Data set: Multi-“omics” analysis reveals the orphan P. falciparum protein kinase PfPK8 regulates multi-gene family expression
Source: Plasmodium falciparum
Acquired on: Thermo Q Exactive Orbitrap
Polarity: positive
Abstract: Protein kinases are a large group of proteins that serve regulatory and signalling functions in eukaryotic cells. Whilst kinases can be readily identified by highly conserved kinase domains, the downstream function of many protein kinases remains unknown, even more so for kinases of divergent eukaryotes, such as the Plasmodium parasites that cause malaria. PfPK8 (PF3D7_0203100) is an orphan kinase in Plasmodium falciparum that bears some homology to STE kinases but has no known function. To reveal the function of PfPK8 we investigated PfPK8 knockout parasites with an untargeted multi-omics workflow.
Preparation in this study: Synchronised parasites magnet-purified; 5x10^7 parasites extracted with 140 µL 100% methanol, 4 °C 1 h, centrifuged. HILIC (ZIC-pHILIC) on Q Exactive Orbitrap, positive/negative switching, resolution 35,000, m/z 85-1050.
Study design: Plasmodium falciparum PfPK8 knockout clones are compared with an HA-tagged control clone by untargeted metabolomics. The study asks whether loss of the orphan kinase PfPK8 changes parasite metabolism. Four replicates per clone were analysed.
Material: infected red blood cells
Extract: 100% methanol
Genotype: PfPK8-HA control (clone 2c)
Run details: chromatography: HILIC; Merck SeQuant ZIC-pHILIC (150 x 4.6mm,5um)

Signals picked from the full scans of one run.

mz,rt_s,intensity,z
262.165,916,1.3e5,-
284.172,916,1.3e5,-
389.254,916,1.3e5,-
146.081,917,4.6e5,-
172.170,917,2.6e5,-
169.086,917,2.5e5,-
592.212,917,2.5e5,-
224.128,917,2.4e5,-
790.559,917,2.2e5,-
194.118,917,1.9e5,-
277.731,917,1.8e5,-
334.260,917,1.5e5,-
184.041,917,1.5e5,-
188.128,917,1.5e5,-
196.134,917,1.4e5,-
732.271,917,1.3e5,-
294.206,917,1.3e5,-
104.078,918,9.6e5,-
668.264,918,2.2e5,-
507.180,919,4.9e5,1
452.117,919,2.2e5,-
236.124,919,2.1e5,-
123.040,919,1.3e5,-
265.180,919,1.3e5,-
363.080,919,1.3e5,-
104.098,919,1.3e5,-
248.053,919,1.2e5,-
523.154,919,1.7e5,-
196.105,919,1.4e5,-
231.027,920,3.0e5,-
474.185,920,2.0e5,-
124.087,922,2.7e5,-
348.070,922,2.2e5,-
473.235,922,1.5e5,-
216.179,922,1.2e5,-
340.215,922,4.1e5,-
253.008,922,2.8e5,-
266.147,922,2.7e5,-
207.134,922,2.2e5,-
330.073,922,2.0e5,-
105.068,922,1.9e5,-
290.160,922,1.3e5,-
302.899,922,1.3e5,-
178.059,922,1.2e5,-
351.250,922,1.2e5,-
272.172,923,5.0e5,-
315.158,923,4.5e5,-
415.230,923,3.9e5,1
718.538,923,3.0e5,-
316.161,923,2.9e5,-
146.165,923,2.0e5,-
356.755,923,1.9e5,-
230.139,923,1.8e5,-
195.123,923,1.6e5,-
232.154,924,1.5e5,-
882.605,924,1.3e5,1
257.074,924,1.2e5,-
335.192,924,1.2e5,-
104.078,925,9.5e5,-
156.090,925,2.6e5,-
333.177,925,1.9e5,-
156.066,925,1.6e5,-
132.065,925,1.5e5,-
270.070,927,2.2e5,-
235.092,928,1.0e6,1
104.065,928,3.4e5,-
746.569,928,3.3e5,1
342.142,928,2.4e5,-
229.155,928,1.4e5,-
461.198,928,1.2e5,-
292.114,928,1.2e6,1
306.058,928,3.3e5,-
176.961,928,2.0e5,-
256.928,929,2.0e5,-
345.140,929,1.7e5,-
98.984,930,7.4e5,-
414.882,930,2.9e5,1
336.894,930,2.2e5,-
394.104,930,1.9e5,-
120.966,930,1.8e5,-
221.077,931,8.6e5,-
491.892,931,3.8e5,-
437.133,931,3.4e5,-
438.842,931,2.6e5,-
218.943,931,1.6e5,-
296.116,931,1.2e5,-
174.016,932,3.7e5,-
184.056,932,3.7e5,-
177.091,932,2.0e5,-
372.269,932,1.4e5,-
239.106,932,1.3e5,-
116.011,933,7.3e5,-
148.060,933,3.3e5,-
476.199,933,2.4e5,1
100.112,933,1.9e5,-
392.915,933,1.8e5,-
417.161,933,1.5e5,-
213.016,933,1.4e5,-
152.055,934,7.7e5,-
177.127,934,4.1e5,-
294.938,934,2.3e5,-
235.172,934,1.9e5,-
416.860,936,9.8e5,1
422.035,936,2.3e5,-
341.054,936,1.9e5,-
514.837,936,1.8e5,-
433.887,936,1.6e5,-
521.902,936,1.6e5,-
636.948,936,1.4e5,-
204.027,938,2.1e5,-
144.982,939,6.5e5,-
336.098,939,2.5e5,-
424.114,939,2.4e5,-
363.187,939,2.3e5,-
340.203,939,2.3e5,-
184.091,939,2.2e5,-
329.244,939,1.4e5,-
122.091,939,1.3e5,-
340.192,939,1.3e5,-
262.103,940,3.1e5,-
340.294,940,3.0e5,-
146.980,940,3.0e5,-
184.056,940,2.8e5,-
88.039,940,2.6e5,-
340.717,940,2.2e5,-
453.276,940,1.9e5,-
185.165,940,1.6e5,-
459.902,941,4.9e5,-
360.140,941,2.6e5,-
362.155,942,3.2e5,1
187.126,942,1.4e5,-
460.091,943,6.3e5,-
100.112,943,2.0e5,-
337.981,943,1.8e5,-
465.078,943,1.7e5,-
366.079,943,1.6e5,-
601.111,943,1.6e5,-
502.944,944,3.4e5,-
240.003,944,2.3e5,-
243.026,944,1.4e5,-
714.152,944,1.3e5,-
475.204,945,3.4e5,-
142.038,945,1.9e5,-
545.986,945,1.8e5,-
142.017,945,1.6e5,-
402.056,945,1.6e5,-
309.129,946,5.6e5,1
410.122,946,2.3e5,-
478.999,946,2.1e5,-
358.234,946,1.4e5,-
379.936,946,1.3e5,-
643.964,946,1.2e5,-
663.059,947,2.5e5,-
620.018,947,2.5e5,-
717.995,947,1.6e5,-
340.216,948,5.0e5,-
565.083,948,4.5e5,-
522.041,948,2.7e5,-
340.315,948,2.4e5,2
100.112,948,2.2e5,-
156.063,948,1.7e5,-
706.103,948,1.7e5,-
815.972,948,1.7e5,-
212.074,948,1.3e5,-
184.096,948,1.3e5,-
248.160,949,2.2e5,-
761.036,949,2.1e5,-
446.047,949,1.8e5,-
859.014,949,1.5e5,-
114.091,949,1.3e5,-
176.103,950,9.3e5,1
243.170,950,9.2e5,-
213.099,950,6.5e5,-
171.101,950,4.4e5,2
542.220,950,3.9e5,1
159.076,950,3.2e5,-
111.044,950,2.6e5,-
335.075,950,2.6e5,-
381.022,950,2.5e5,-
198.149,950,2.3e5,-
245.186,950,2.0e5,-
956.988,950,1.6e5,-
351.250,950,1.6e5,-
114.055,950,1.5e5,-
90.055,950,1.5e5,-
353.114,950,1.4e5,-
347.249,950,1.3e5,-
423.118,950,1.3e5,-
239.106,950,1.3e5,-
341.193,951,4.1e5,1
246.134,951,1.3e5,-
305.027,952,4.7e5,-
362.131,952,2.6e5,-
489.159,952,2.1e5,-
334.125,952,1.7e5,-
348.756,953,1.2e5,-
422.979,953,1.2e5,-
617.179,954,1.5e5,-
261.985,954,1.4e5,-
336.140,955,3.7e5,1
288.129,956,3.4e5,-
849.099,956,2.3e5,-
424.193,956,1.9e5,-
310.086,956,1.4e5,-
253.092,956,1.4e5,-
164.008,957,4.9e5,-
432.066,957,3.8e5,-
340.204,957,2.1e5,-
708.081,958,7.9e5,1
405.145,958,2.1e5,-
730.062,958,1.5e5,-
666.042,958,1.4e5,-
453.412,959,1.6e5,-
184.091,959,1.6e5,-
360.150,959,1.5e5,-
205.082,960,5.5e5,1
219.005,960,2.7e5,-
261.037,960,1.9e5,-
273.037,960,7.3e5,-
665.040,960,7.1e5,-
589.044,960,4.6e5,1
237.016,960,2.7e5,-
308.075,960,1.4e5,-
687.020,960,1.4e5,-
329.004,960,1.3e5,-
405.009,962,1.1e6,1
390.198,962,1.0e6,1
474.183,962,5.6e5,1
502.986,962,3.9e5,-
313.029,962,2.5e5,-
156.091,962,1.5e5,-
567.062,962,1.4e5,-
605.016,962,1.3e5,-
291.047,963,2.6e5,-
476.173,963,1.3e5,-
176.961,964,2.5e5,-
422.036,964,4.9e5,1
120.065,964,1.3e5,-
508.003,965,3.3e5,-
588.086,965,2.8e5,1
340.315,965,2.8e5,-
167.034,965,2.0e5,-
1013.123,965,1.6e5,-
752.070,965,1.2e5,-
149.023,966,1.1e6,-
324.059,966,8.1e5,1
319.113,966,6.0e5,1
182.058,966,5.7e5,-
319.161,966,4.5e5,1
366.096,966,3.2e5,-
200.068,966,2.8e5,-
417.138,966,2.3e5,-
477.230,966,1.4e5,-
381.180,966,1.4e5,-
198.097,966,1.3e5,-
469.050,967,5.1e5,1
545.044,967,3.2e5,-
346.041,967,3.0e5,-
327.035,967,1.9e5,-
112.051,967,1.4e5,-
643.020,967,1.3e5,-
241.031,968,1.2e6,1
632.076,968,3.3e5,-
460.166,968,1.8e5,-
207.998,969,2.7e5,-
185.116,970,2.4e5,-
156.063,970,1.3e5,-
546.240,971,1.5e5,-
574.140,971,1.2e5,-
404.189,973,2.7e5,1
275.172,974,1.5e5,-
290.146,975,2.3e5,-
487.109,975,1.6e5,-
509.089,975,1.2e5,-
411.113,977,2.9e5,-
213.048,977,2.1e5,-
480.261,977,1.5e5,-
142.589,979,3.9e5,-
367.110,979,2.3e5,-
442.147,980,3.8e5,-
376.182,980,2.7e5,-
284.122,980,2.5e5,-
199.033,982,1.2e6,1
159.040,982,5.0e5,-
215.006,982,3.9e5,-
340.225,982,3.1e5,-
375.076,982,2.5e5,-
353.093,982,2.0e5,-
222.109,982,1.6e5,-
158.154,982,1.5e5,-
302.565,982,1.4e5,-
190.107,982,1.4e5,-
88.039,982,1.4e5,-
85.064,982,1.3e5,-
157.074,982,1.3e5,-
305.098,983,5.5e5,1
166.050,983,4.3e5,-
100.112,983,2.2e5,-
235.129,983,1.3e5,-
235.689,983,1.3e5,-
327.080,983,1.2e5,-
289.162,985,2.0e5,-
540.108,985,1.5e5,-
152.056,986,2.7e5,-
250.188,986,2.3e5,-
100.112,986,2.2e5,-
340.294,986,2.0e5,-
692.272,986,1.5e5,-
402.021,986,1.4e5,-
386.047,987,6.0e5,1
261.156,987,4.3e5,-
298.096,987,4.0e5,1
214.091,987,3.6e5,1
250.093,987,2.7e5,1
727.122,987,2.2e5,-
303.048,987,2.0e5,-
130.966,987,1.9e5,-
200.076,987,1.5e5,-
806.315,987,1.3e5,-
321.058,987,1.3e5,-
462.042,987,1.3e5,-
443.134,988,1.9e5,-
340.316,989,2.0e5,2
399.088,989,1.5e5,-
372.545,990,9.9e5,2
441.110,990,3.1e5,1
624.095,990,1.2e5,-
766.063,991,1.4e5,1
300.108,991,1.3e5,-
842.059,991,1.3e5,-
285.145,992,4.0e5,1
288.129,992,1.9e5,-
374.105,992,1.6e5,-
320.109,992,1.3e5,-
585.244,993,1.9e5,-
293.084,993,1.5e5,-
171.113,994,4.8e5,-
227.677,994,2.3e5,-
115.075,994,1.6e5,-
234.145,996,1.1e6,1
278.063,996,4.5e5,1
261.037,996,3.8e5,-
208.982,996,1.2e5,-
325.160,997,5.1e5,1
291.130,997,4.4e5,1
396.138,997,3.8e5,-
283.019,997,3.7e5,-
225.016,997,2.1e5,-
377.166,998,3.2e5,1
187.000,998,3.0e5,-
341.219,998,1.2e5,-
304.161,999,7.3e5,1
243.026,1000,5.6e5,-
360.140,1001,2.5e5,-
391.181,1001,2.0e5,-
265.008,1001,1.9e5,-
404.025,1001,1.7e5,-
318.204,1001,1.5e5,-
248.124,1001,1.4e5,-
260.053,1002,4.2e5,-
306.093,1002,1.5e5,-
226.117,1003,1.2e5,-
424.192,1004,1.2e5,-
276.155,1005,1.2e6,1
277.032,1005,1.7e5,-
290.098,1005,1.5e5,-
320.109,1005,1.3e5,-
362.063,1008,2.0e5,-
746.097,1008,1.8e5,1
120.966,1008,1.5e5,-
142.948,1008,1.2e5,-
116.011,1008,1.2e5,-
449.077,1009,3.3e5,1
600.225,1009,2.2e5,1
453.277,1011,1.6e5,-
258.181,1011,1.6e5,-
277.103,1013,1.3e6,1
346.124,1013,1.3e5,-
285.069,1014,4.3e5,1
290.146,1014,1.9e5,-
205.068,1015,2.2e5,-
259.093,1015,1.7e5,-
232.141,1015,1.3e5,-
298.096,1016,1.3e5,-
507.175,1016,1.2e5,-
474.182,1016,1.2e5,-
383.116,1017,1.1e6,1
528.187,1017,8.4e5,1
219.026,1017,3.5e5,-
283.019,1017,3.1e5,-
231.097,1018,1.3e5,-
340.294,1021,3.6e5,-
287.027,1021,1.9e5,-
352.701,1021,1.8e5,-
509.102,1021,1.3e5,-
245.077,1023,2.5e5,-
395.123,1023,2.4e5,-
340.327,1023,1.5e5,-
271.054,1024,6.8e5,1
247.140,1027,2.9e5,-
